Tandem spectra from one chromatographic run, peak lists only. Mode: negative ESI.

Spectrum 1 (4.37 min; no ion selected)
804.25(3),779.20(4),748.62(8),721.71(3),702.00(4),636.75(3),587.00(3),540.34(100),532.44(10),502.00(4),480.20(12),452.00(24),423.10(18),410.50(2),400.60(9),383.40(2),359.19(6),340.36(7),321.12(6)

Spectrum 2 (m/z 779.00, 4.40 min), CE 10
778.88(100),758.91(70),738.86(39),718.91(43),698.91(38),678.92(23),658.95(42),654.87(23),638.91(37),618.90(35),614.92(24),598.87(49),594.88(35),574.92(35),572.89(26),554.92(42),534.92(24),514.96(34),508.95(27),491.00(24),474.98(23),450.99(23)

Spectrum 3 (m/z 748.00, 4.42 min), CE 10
747.89(51),729.99(28),687.92(36),659.91(21),647.88(28),641.85(100),627.90(79),621.92(24),602.00(33),563.87(33),561.95(22),553.97(21),551.75(22),539.89(29),523.88(71),478.91(21),465.88(22),459.90(74),399.96(21),335.04(22),324.02(25),301.10(22)

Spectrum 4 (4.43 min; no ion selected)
802.25(5),778.60(3),751.50(2),540.28(100),532.21(5),480.32(42),452.09(3),419.12(5),405.71(3),383.07(4),379.25(17),358.71(15),342.00(4)

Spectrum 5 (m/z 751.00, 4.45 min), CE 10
750.84(100),710.82(25),690.91(29),670.93(69),626.88(33),610.86(28),604.99(24),566.89(53),560.96(46),546.90(23),526.87(47),525.01(36),506.92(50),504.94(23),470.98(28),464.90(34),462.93(26),410.90(35),396.95(29),394.93(33),361.05(23),331.08(22)

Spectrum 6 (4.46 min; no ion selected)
777.95(17),719.32(8),586.00(7),540.28(100),480.27(21),472.00(3),452.58(10),446.50(2),423.60(3),392.00(5),358.67(8),319.40(2),303.00(10)

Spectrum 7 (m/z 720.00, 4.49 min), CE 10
720.12(23),719.91(100),699.97(15),699.81(13),659.94(16),639.85(18),631.95(20),599.88(44),580.28(12),575.91(10),559.88(16),555.94(21),535.97(23),496.02(15),485.87(7),484.05(18),461.98(20),447.93(15),429.85(10),379.95(20),338.11(9),317.00(11)

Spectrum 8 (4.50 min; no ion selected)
970.40(2),779.00(10),586.00(4),540.23(100),480.34(12),452.00(14),405.17(11),386.00(3),358.29(2),342.00(4),338.09(14)

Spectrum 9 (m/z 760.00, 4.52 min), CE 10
760.37(100),759.85(90),741.92(43),719.92(25),699.86(35),673.36(45),613.88(41),575.91(42),561.75(26),561.51(95),559.60(37),516.00(34),509.90(49),496.04(33),419.17(39),416.94(49),409.20(77),405.95(51),391.16(51),340.95(28),324.95(30),255.24(43)

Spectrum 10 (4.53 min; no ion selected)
803.20(2),766.24(2),540.17(100),480.38(11),462.00(3),452.84(12),387.00(5),378.25(2),342.71(9),302.53(7)

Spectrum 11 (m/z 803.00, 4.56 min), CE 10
803.20(38),802.90(100),782.90(41),762.86(70),722.85(27),702.92(24),682.93(56),662.90(37),658.87(33),636.84(24),596.86(39),576.90(41),571.10(24),554.89(29),538.90(24),528.94(24),518.85(29),462.92(24),432.94(26),379.06(24),341.01(41),323.00(30)

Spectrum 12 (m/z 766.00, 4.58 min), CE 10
766.35(48),765.92(36),725.96(9),665.95(26),645.90(7),621.95(7),581.91(8),579.95(14),567.60(6),566.39(12),565.57(100),563.56(37),562.45(6),561.87(9),521.90(11),517.84(9),426.10(12),420.92(11),408.96(7),392.99(7),352.91(14),301.22(9)

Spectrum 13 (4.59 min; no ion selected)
778.18(6),656.79(7),540.56(100),532.00(7),480.33(21),452.60(3),435.83(4),426.90(11),411.71(5),407.00(3),400.64(8),387.29(12),358.83(7),343.24(3),338.85(5),322.64(8)

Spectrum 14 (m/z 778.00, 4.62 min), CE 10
777.88(100),718.36(21),717.92(23),697.87(30),677.84(28),657.90(35),637.90(36),631.89(21),611.96(37),601.91(23),597.89(47),571.99(27),533.92(22),531.98(23),509.95(22),485.93(28),436.88(41),410.90(21),389.99(21),380.96(24),354.00(24),255.25(32)

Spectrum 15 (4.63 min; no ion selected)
722.50(10),655.00(4),540.28(100),531.85(2),523.50(17),480.18(11),451.86(9),447.40(3),391.40(3),386.86(5),379.50(7),358.92(23),318.71(6),315.00(5),301.50(7)

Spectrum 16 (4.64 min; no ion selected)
540.30(100),532.50(3),526.25(3),480.54(8),452.00(5),426.60(11),385.50(4),367.18(3),358.96(13)

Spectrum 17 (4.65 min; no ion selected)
805.78(4),715.00(6),627.33(4),554.00(9),540.29(100),480.33(23),452.71(3),441.00(4),420.21(12),401.00(3),362.50(2),358.83(12),342.60(3),323.12(3),314.85(3),302.50(2)

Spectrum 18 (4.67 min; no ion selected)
575.00(3),540.39(100),480.31(8),466.00(4),452.10(10),444.80(2),379.33(5),358.96(4),340.00(3),323.50(4),302.20(2)

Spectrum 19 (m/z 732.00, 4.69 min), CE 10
731.97(100),711.90(33),691.88(28),671.92(32),652.04(38),611.91(33),592.00(24),587.90(15),571.97(21),531.97(14),527.95(24),511.95(37),507.93(18),503.94(20),499.94(16),498.91(15),483.93(16),477.90(25),454.91(33),419.92(16),370.98(24),354.94(15)

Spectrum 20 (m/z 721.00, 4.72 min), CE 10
720.89(100),700.95(47),680.90(25),660.97(44),640.89(52),596.92(27),574.88(30),536.96(30),532.92(22),517.03(22),496.96(29),494.91(26),492.95(37),470.91(22),432.99(27),428.94(21),417.00(28),402.87(21),365.01(21),341.04(25),339.05(22),301.07(24)

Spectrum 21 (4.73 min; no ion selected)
669.50(6),540.26(100),531.50(3),480.22(10),452.00(5),384.00(2),358.32(4),340.00(5)

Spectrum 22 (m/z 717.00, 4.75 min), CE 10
716.91(100),696.86(50),676.99(30),656.90(46),653.32(31),636.86(35),616.95(39),593.09(25),572.91(32),570.89(29),557.08(49),530.91(28),492.97(51),474.23(29),473.16(90),472.90(23),452.92(35),450.96(33),449.00(50),396.90(35),374.90(32),327.15(29)

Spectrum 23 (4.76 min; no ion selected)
540.29(100),533.00(3),480.28(30),453.05(14),444.83(2),429.00(6),418.86(3),409.25(4),400.00(5),390.10(5),387.13(2),339.40(3),321.17(4),314.43(3)

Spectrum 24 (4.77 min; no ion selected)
778.00(3),540.39(100),480.32(8),452.46(6),444.53(7),408.82(3),404.69(5),392.46(2),340.40(6),314.86(8)

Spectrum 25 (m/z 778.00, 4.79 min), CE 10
778.06(100),777.83(33),737.83(16),717.91(35),677.98(36),657.97(32),514.97(22),512.00(29),489.92(17),478.95(43),474.27(81),473.28(68),460.92(17),451.94(19),445.92(16),432.98(38),420.88(22),386.00(33),373.92(36),362.94(19),326.99(16),255.17(29)

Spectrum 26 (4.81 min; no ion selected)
707.00(2),540.33(100),490.31(3),480.24(21),452.25(14),443.80(4),433.50(2),391.10(3),385.00(3),358.45(5),335.50(3)

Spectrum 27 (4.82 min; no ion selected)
779.50(3),540.27(100),531.86(7),510.60(2),490.74(5),480.73(25),452.17(31),444.24(3),431.00(3),420.08(5),411.33(6),401.20(3),392.33(4),358.33(6)

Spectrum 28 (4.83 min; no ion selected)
838.50(2),586.00(3),540.36(100),531.55(5),489.00(2),480.21(9),452.07(8),400.89(3),391.28(3),340.00(2)

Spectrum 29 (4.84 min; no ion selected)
778.00(5),540.34(100),531.86(3),480.11(21),452.08(8),423.40(2),418.88(2),407.10(5),391.39(7)

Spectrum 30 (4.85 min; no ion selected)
540.31(100),531.00(2),480.45(7),452.20(10),428.00(2),393.07(9),383.00(2)

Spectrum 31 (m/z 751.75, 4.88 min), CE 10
752.08(40),751.85(80),731.87(64),711.92(31),691.99(62),672.15(71),651.94(60),611.90(47),566.90(33),517.88(31),511.84(42),480.06(33),468.00(60),466.94(47),435.00(69),413.97(93),407.90(47),374.98(47),368.03(36),316.95(29),311.02(36),302.90(100)

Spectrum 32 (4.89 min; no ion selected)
540.34(100),480.32(11),452.30(13),444.50(8),400.27(3),392.34(2),359.07(2)

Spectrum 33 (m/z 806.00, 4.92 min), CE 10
805.87(100),785.84(21),745.83(24),725.97(41),685.88(26),660.03(19),601.89(20),559.91(22),535.08(26),501.87(19),490.86(25),439.87(23),428.95(23),424.96(23),398.94(21),372.90(23),356.00(18),352.95(40),349.27(18),338.94(22),317.02(18),231.03(20)

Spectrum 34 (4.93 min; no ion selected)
540.38(100),490.11(2),480.31(33),452.09(5),444.24(17),429.38(2),407.64(2),357.90(4),338.57(5)

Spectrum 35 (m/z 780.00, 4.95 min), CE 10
779.89(100),759.84(98),652.00(31),639.95(62),636.00(33),621.89(42),593.95(38),575.98(71),573.93(65),571.99(38),520.99(33),515.92(31),502.90(38),493.91(29),493.02(33),488.01(69),465.06(31),446.85(38),423.00(38),417.97(29),413.10(31),255.35(44)

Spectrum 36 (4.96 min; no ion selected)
540.32(100),531.00(3),524.80(3),490.59(8),480.29(61),471.00(2),452.37(10),444.47(10),420.25(4),407.29(5),387.56(4),358.29(13),343.29(2)

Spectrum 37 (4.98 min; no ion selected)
805.18(2),608.50(4),540.29(100),513.75(4),490.56(12),480.23(23),461.11(6),452.15(24),444.26(6),436.27(4),408.82(2),400.75(3),358.96(4),342.25(3)

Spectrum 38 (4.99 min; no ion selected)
650.43(3),540.27(100),524.08(6),490.65(4),480.31(40),452.30(24),444.07(13),400.79(5),358.97(3),338.25(5)

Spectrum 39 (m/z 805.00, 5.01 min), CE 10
804.91(46),784.95(76),764.86(50),744.80(39),705.83(39),704.85(100),684.83(35),640.94(51),618.85(67),600.86(40),594.94(72),580.91(38),578.91(35),560.83(36),558.90(40),534.90(47),514.89(39),490.93(50),464.88(33),414.94(32),371.00(36),365.03(40)

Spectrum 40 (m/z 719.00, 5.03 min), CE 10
718.87(100),699.75(28),678.83(28),658.90(25),638.90(46),631.05(21),612.91(29),574.87(31),572.91(21),570.95(22),554.86(26),514.89(40),495.01(36),466.94(35),464.89(21),436.85(21),427.06(21),424.88(25),403.09(27),380.10(24),376.98(22),338.86(28)

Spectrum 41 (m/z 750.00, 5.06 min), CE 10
749.96(100),729.87(34),709.91(43),689.96(47),669.91(46),649.83(24),629.94(35),625.97(43),623.93(24),581.95(33),546.00(22),537.95(22),525.94(24),485.90(27),450.97(24),437.97(29),399.10(22),392.10(22),371.93(24),312.90(33),312.08(38),306.00(32)

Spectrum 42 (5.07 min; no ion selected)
540.31(49),480.38(32),452.32(100),444.18(6),423.19(5),407.00(2),358.64(5),340.27(4),324.25(3)

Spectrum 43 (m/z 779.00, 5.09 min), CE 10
778.92(100),758.87(81),718.85(61),698.90(55),678.92(62),658.90(48),634.96(84),614.93(38),594.98(56),574.95(36),570.90(56),554.92(58),534.90(47),530.90(46),514.90(63),474.95(41),467.14(55),450.95(41),418.93(40),407.03(36),396.98(47),378.85(38)

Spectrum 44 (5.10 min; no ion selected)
540.30(100),531.40(2),480.32(22),452.32(50),364.31(2),303.00(2)

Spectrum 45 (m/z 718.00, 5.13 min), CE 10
718.20(29),717.90(100),697.95(49),677.84(31),657.99(35),637.96(64),593.80(27),590.85(27),557.96(40),553.91(32),529.94(28),513.89(28),494.19(31),489.89(27),441.96(49),400.93(28),396.18(37),360.98(57),340.97(30),333.05(27),300.22(29),299.18(61)

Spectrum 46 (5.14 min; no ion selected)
717.09(2),540.30(100),489.83(5),480.25(40),452.10(6),445.92(2),426.58(3),399.87(2),341.00(3),315.05(2)

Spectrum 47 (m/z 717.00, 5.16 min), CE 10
716.92(100),698.82(25),696.90(56),676.96(25),656.86(40),636.83(60),616.85(26),597.00(27),588.89(28),572.95(27),553.00(27),536.94(20),533.00(31),528.88(23),513.00(43),510.89(26),492.96(36),472.92(30),442.99(25),428.94(23),300.25(23),299.23(52)

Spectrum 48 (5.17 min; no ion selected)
611.40(2),540.45(100),526.00(6),480.18(21),452.64(3),445.65(4),407.00(4),372.91(3),315.14(4),303.00(4)

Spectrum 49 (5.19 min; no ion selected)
555.18(2),540.38(100),480.41(23),452.03(33),399.10(2),323.46(5),317.75(3)

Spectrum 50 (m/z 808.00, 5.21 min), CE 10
808.21(39),807.95(100),787.84(45),767.96(59),747.93(48),741.84(35),687.87(62),683.93(33),597.94(30),583.88(42),563.87(88),533.95(39),510.20(48),508.00(51),507.09(32),490.02(32),476.94(35),473.22(33),444.96(32),404.95(40),368.88(38),299.30(34)

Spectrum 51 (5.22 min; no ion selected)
778.82(2),718.00(3),576.50(2),567.25(3),540.33(100),531.00(5),480.33(14),442.46(3),419.84(4),404.86(3),386.76(3),358.71(5),352.12(4),314.88(3),302.64(5)

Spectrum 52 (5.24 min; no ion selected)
778.88(2),639.40(2),584.75(3),540.39(100),532.12(6),512.00(8),503.60(6),488.23(14),480.19(19),380.00(6),358.94(17),339.67(4),324.60(2),316.67(10),301.25(3)

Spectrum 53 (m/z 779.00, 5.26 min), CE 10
778.85(100),739.07(31),738.88(35),698.84(25),678.90(46),638.86(35),614.86(51),596.89(31),574.88(38),566.92(24),554.89(37),542.97(25),534.92(35),532.88(23),526.85(22),514.90(27),494.91(26),476.90(21),379.02(29),369.94(33),331.06(20),298.96(25)

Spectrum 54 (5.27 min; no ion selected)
778.76(5),761.40(2),540.29(100),532.88(5),480.40(7),417.50(5),399.14(8),359.16(10),350.75(5),339.57(3),334.57(3),322.00(5)

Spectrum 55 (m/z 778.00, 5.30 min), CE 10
777.90(100),757.89(68),737.84(42),718.41(54),694.10(37),677.89(32),637.91(36),633.87(39),573.94(56),554.00(40),549.80(25),545.94(27),505.89(44),492.94(28),485.95(25),483.95(47),480.29(25),415.99(31),392.16(31),304.95(25),300.95(23),255.21(96)

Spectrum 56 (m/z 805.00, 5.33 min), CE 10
804.86(100),784.85(37),764.87(41),744.93(32),724.84(35),684.86(38),664.91(29),640.93(39),620.90(50),618.88(32),580.93(49),560.89(45),540.95(41),538.95(31),520.96(31),488.98(39),484.86(30),456.98(29),422.94(28),340.96(28),317.02(27),315.09(32)

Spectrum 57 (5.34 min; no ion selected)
806.60(11),792.43(7),768.00(17),574.86(8),540.26(100),517.80(3),480.20(39),451.50(6),444.80(3),399.07(7),364.83(15),358.88(46),338.00(3),323.29(2),318.11(5),303.18(10)

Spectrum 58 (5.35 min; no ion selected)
960.43(9),788.25(7),776.00(19),665.60(6),627.36(5),540.32(100),531.67(14),480.20(15),451.33(5),444.71(6),425.11(26),413.29(15),410.00(11),403.44(6),398.71(13),384.75(7),372.43(9),359.25(7),343.18(18),338.25(7),319.64(22),314.33(5)

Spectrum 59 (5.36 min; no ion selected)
741.00(2),540.26(100),533.50(4),527.56(4),495.00(5),480.39(12),466.33(16),443.73(7),436.75(6),410.67(5),401.33(4),398.00(5),392.57(6),386.50(4),377.40(4),358.85(6),342.80(19),315.00(9),302.80(2)

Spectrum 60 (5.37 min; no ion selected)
778.75(8),619.31(5),599.75(3),540.31(100),479.69(5),442.50(26),430.15(5),422.71(5),399.12(2),358.60(14),339.38(4)

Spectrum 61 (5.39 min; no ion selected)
886.00(4),805.36(4),779.50(39),744.71(8),665.20(7),540.36(100),520.75(7),497.40(5),480.25(29),459.67(26),452.15(4),446.56(12),442.50(5),438.00(4),418.82(9),397.29(8),359.43(10),354.71(3),339.18(9),321.17(39)

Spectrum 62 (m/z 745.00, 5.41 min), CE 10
745.25(22),744.89(100),724.87(38),704.92(37),684.85(40),644.96(21),624.85(41),584.94(29),580.92(29),578.88(23),560.88(33),527.00(29),520.93(35),518.96(19),516.93(23),488.90(25),437.02(16),428.93(19),416.93(20),396.94(29),390.93(20),300.96(19)

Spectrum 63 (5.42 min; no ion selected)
799.33(23),780.17(31),744.00(6),540.32(100),533.00(6),512.80(6),480.24(55),427.29(5),399.93(42),392.57(16),358.97(73),339.73(29),320.20(26),303.36(39)

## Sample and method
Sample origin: Mus musculus
MS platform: ABI Sciex 5500 QTrap
Study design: Lipidomics of mouse embryonic lenses at E18.5 comparing Gpx4 knockout with wild type to test how GPX4 loss affects phospholipids and oxidized phospholipids. Four pooled lens samples per genotype were each acquired with three scan types.
Sample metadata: material: embryonic eye lens; genotype: Gpx4 knockout; time: embryonic day 18.5; method: precursor scan 255, negative mode, C18; sample source: Eye lens tissue
Project: Deficiency in glutathione peroxidase 4 (GPX4) results in abnormal lens development and newborn cataract
Accession: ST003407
